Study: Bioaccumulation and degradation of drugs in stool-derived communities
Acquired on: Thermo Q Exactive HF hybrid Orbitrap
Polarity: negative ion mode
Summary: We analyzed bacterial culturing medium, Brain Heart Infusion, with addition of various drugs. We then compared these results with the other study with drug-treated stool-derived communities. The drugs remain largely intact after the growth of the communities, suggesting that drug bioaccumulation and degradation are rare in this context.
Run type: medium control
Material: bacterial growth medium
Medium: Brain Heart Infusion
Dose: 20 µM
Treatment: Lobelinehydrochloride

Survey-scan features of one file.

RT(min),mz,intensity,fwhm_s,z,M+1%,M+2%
1.66,301.012,1.7e5,4,-,-,-
1.66,267.010,1.6e5,13,-,-,-
1.66,336.042,1.5e5,5,-,-,-
1.66,427.041,1.4e5,4,-,-,-
1.66,283.021,1.3e5,5,-,-,-
1.67,197.129,1.3e6,6,-,-,-
1.67,505.229,4.0e5,6,-,-,-
1.67,387.050,3.2e5,7,-,-,-
1.67,243.044,2.6e5,6,-,-,-
1.67,273.109,2.4e5,12,-,-,-
1.67,111.019,1.2e6,2,-,-,-
1.67,495.118,7.7e5,4,-,-,-
1.67,471.173,3.8e5,4,-,-,-
1.67,309.107,3.5e5,5,-,-,-
1.67,121.297,2.2e5,5,-,-,-
1.67,383.990,2.2e5,3,-,-,-
1.67,472.103,2.1e5,5,-,-,-
1.67,121.299,1.7e5,3,-,-,-
1.67,317.088,1.4e5,5,-,-,-
1.67,173.045,1.3e5,10,-,-,-
1.68,237.007,2.7e5,4,-,-,-
1.69,177.040,5.9e5,24,-,-,-
1.69,208.061,4.9e5,8,-,-,-
1.69,518.226,4.7e5,3,1,43,-
1.69,299.034,4.2e5,3,-,-,-
1.69,570.242,4.0e5,5,1,33,-
1.69,416.131,3.6e5,5,-,-,-
1.69,311.050,3.6e5,4,-,-,-
1.69,373.089,3.0e5,4,-,-,-
1.69,529.125,2.6e5,4,-,-,-
1.69,111.008,2.2e5,6,-,-,-
1.69,494.122,1.8e5,2,-,-,-
1.69,468.075,1.8e5,3,-,-,-
1.69,110.024,1.1e6,4,-,-,-
1.69,342.987,1.0e6,4,-,-,-
1.69,60.766,8.5e5,4,-,-,-
1.69,60.765,6.8e5,4,-,-,-
1.69,339.065,6.3e5,5,-,-,-
1.69,244.059,6.2e5,4,-,-,-
1.69,72.266,5.6e5,4,-,-,-
1.69,452.131,4.3e5,4,1,36,-
1.69,341.041,3.9e5,6,-,-,-
1.69,220.098,3.9e5,6,-,-,-
1.69,404.131,3.7e5,5,-,-,-
1.69,459.174,3.5e5,3,-,-,-
1.69,381.061,3.5e5,5,-,-,-
1.69,389.062,3.0e5,3,-,-,-
1.69,234.956,2.5e5,4,-,-,-
1.69,421.092,2.5e5,4,-,-,-
1.69,371.071,2.4e5,4,-,-,-
1.69,453.082,2.4e5,4,-,-,-
1.69,361.089,2.1e5,5,-,-,-
1.69,153.030,2.1e5,3,-,-,-
1.69,432.127,1.6e5,5,-,-,-
1.69,217.013,1.6e5,3,-,-,-
1.69,317.007,1.5e5,2,-,-,-
1.69,66.143,1.5e5,2,-,-,-
1.70,347.073,1.1e6,3,-,-,-
1.70,333.094,7.6e5,4,-,-,-
1.70,136.027,7.1e5,3,-,-,-
1.70,200.056,7.1e5,4,-,-,-
1.70,118.040,5.7e5,5,-,-,-
1.70,379.082,5.5e5,3,-,-,-
1.70,72.268,5.4e5,4,-,-,-
1.70,405.115,5.2e5,4,-,-,-
1.70,152.035,4.0e5,5,-,-,-
1.70,413.183,3.9e5,5,-,-,-
1.70,388.993,3.3e5,4,-,-,-
1.70,273.146,3.2e5,8,-,-,-
1.70,288.109,2.5e5,6,-,-,-
1.70,181.036,2.4e5,3,-,-,-
1.70,344.074,2.3e5,4,-,-,-
1.70,365.109,2.1e5,4,-,-,-
1.70,252.088,2.0e5,12,-,-,-
1.70,299.016,2.0e5,10,-,-,-
1.70,542.227,1.9e5,2,-,-,-
1.70,89.264,1.7e5,5,-,-,-
1.70,291.083,1.7e5,4,-,-,-
1.70,496.159,1.6e5,3,-,-,-
1.70,171.066,1.5e5,12,-,-,-
1.70,285.019,1.5e5,4,-,-,-
1.70,305.023,1.3e5,3,-,-,-
1.70,517.215,1.3e5,2,-,-,-
1.70,182.045,1.3e5,3,-,-,-
1.71,379.101,1.4e6,2,1,15,-
1.71,448.158,7.3e5,3,1,31,-
1.71,92.024,5.4e5,4,-,-,-
1.71,385.088,2.8e5,2,-,-,-
1.71,100.003,2.6e5,10,-,-,-
1.71,504.184,2.4e5,3,-,-,-
1.71,205.091,1.8e5,6,-,-,-
1.71,249.019,1.7e5,4,-,-,-
1.71,173.926,1.5e5,5,-,-,-
1.71,329.096,1.4e5,3,-,-,-
1.72,544.169,1.3e6,3,1,27,-
1.72,451.067,4.1e5,3,-,-,-
1.72,270.146,1.2e5,2,-,-,-
1.72,322.105,6.9e5,4,1,18,-
1.72,503.200,2.8e5,6,-,-,-
1.72,534.294,2.7e5,8,-,-,-
